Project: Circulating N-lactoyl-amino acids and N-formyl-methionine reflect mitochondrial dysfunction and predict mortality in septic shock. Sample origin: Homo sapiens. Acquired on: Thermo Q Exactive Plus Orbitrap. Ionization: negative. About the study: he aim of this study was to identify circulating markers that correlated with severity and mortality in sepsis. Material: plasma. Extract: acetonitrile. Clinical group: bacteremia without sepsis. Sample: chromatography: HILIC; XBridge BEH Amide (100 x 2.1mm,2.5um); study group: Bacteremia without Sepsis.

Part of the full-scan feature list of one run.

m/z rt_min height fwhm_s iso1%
88.041 7.01 1.3e5 114 -
411.043 7.01 1.2e5 67 -
248.023 7.01 6.4e4 36 -
343.977 7.01 6.2e4 17 -
346.089 7.01 5.2e4 5 -
291.028 7.01 4.1e4 10 -
152.047 7.01 3.8e4 104 -
190.036 7.03 3.7e5 43 7
221.067 7.03 9.6e4 98 -
190.933 7.03 8.0e4 13 -
105.047 7.03 6.5e4 445 -
126.905 7.03 5.1e4 171 -
217.119 7.03 4.6e4 6 -
242.985 7.03 4.4e4 210 -
101.061 7.05 9.9e5 152 -
94.981 7.05 4.0e5 13 -
569.054 7.05 1.3e5 7 -
591.036 7.05 9.6e4 8 -
575.071 7.05 8.3e4 10 -
307.151 7.05 8.0e4 11 -
74.007 7.05 8.0e4 5 -
236.023 7.05 5.8e4 28 -
300.004 7.05 5.6e4 22 -
313.172 7.05 4.3e4 7 -
341.999 7.07 8.4e5 23 19
260.998 7.07 7.3e5 21 7
119.035 7.07 6.6e5 107 -
120.012 7.07 6.6e5 23 4
151.984 7.07 1.9e5 20 -
553.090 7.07 1.1e5 7 -
336.993 7.07 9.1e4 20 -
191.108 7.07 7.9e4 17 -
276.972 7.07 7.4e4 19 -
501.022 7.07 7.1e4 9 -
613.018 7.07 6.6e4 7 -
635.000 7.07 5.4e4 9 -
117.997 7.07 4.9e4 16 -
163.025 7.07 4.6e4 80 -
523.004 7.07 4.4e4 9 -
240.007 7.07 4.3e4 23 -
597.053 7.07 3.8e4 10 -
320.062 7.09 5.3e5 6 11
300.991 7.09 1.5e5 26 -
240.015 7.09 1.1e5 23 -
122.025 7.09 1.0e5 86 -
236.988 7.09 3.7e4 22 -
243.008 7.09 3.3e4 16 -
302.052 7.11 1.8e5 5 -
138.037 7.14 3.6e4 54 -
115.004 7.16 1.3e5 64 -
358.975 7.16 1.2e5 33 -
112.040 7.16 1.2e5 67 -
145.014 7.16 1.1e5 64 -
166.015 7.16 1.0e5 39 -
134.018 7.16 8.1e4 50 -
74.007 7.16 7.7e4 19 -
349.089 7.16 6.0e4 6 -
191.056 7.16 4.5e4 77 -
141.012 7.16 3.3e4 17 -
296.038 7.18 2.5e5 30 11
382.994 7.18 5.5e4 29 -
239.007 7.18 5.3e4 19 -
317.046 7.18 5.1e4 33 -
202.120 7.18 4.5e4 13 -
425.005 7.18 3.7e4 28 -
96.960 7.20 3.9e5 53 -
221.060 7.20 1.2e5 13 -
165.040 7.22 3.6e5 103 -
174.041 7.22 1.1e5 76 -
203.104 7.22 6.3e4 10 -
103.004 7.22 5.4e4 108 -
240.001 7.22 4.7e4 34 -
195.051 7.24 7.3e5 103 8
100.986 7.24 2.2e5 290 -
203.067 7.24 1.3e5 43 -
368.059 7.24 1.0e5 12 -
380.958 7.24 9.5e4 33 -
149.045 7.26 5.5e4 95 -
135.030 7.30 6.4e5 107 -
204.971 7.30 1.6e5 59 -
286.974 7.30 7.6e4 56 -
273.891 7.30 3.8e4 34 -
200.945 7.33 4.2e4 66 -
328.984 7.37 8.5e4 56 -
345.015 7.37 5.7e4 54 -
476.989 7.39 3.6e4 51 -
82.954 7.41 3.6e4 86 -
455.007 7.43 7.1e4 67 -
274.141 7.45 3.4e4 9 -
260.125 7.50 3.8e4 13 -
270.943 7.50 3.7e4 65 -
167.021 7.54 1.2e5 96 -
246.981 7.56 2.3e5 61 -
201.136 7.56 2.2e5 13 9
191.012 7.56 6.0e4 8 -
344.958 7.58 4.2e4 53 -
368.976 7.65 3.6e4 49 -
260.892 7.65 3.4e4 48 -
364.961 7.67 1.2e5 50 -
262.955 7.67 9.1e4 54 -
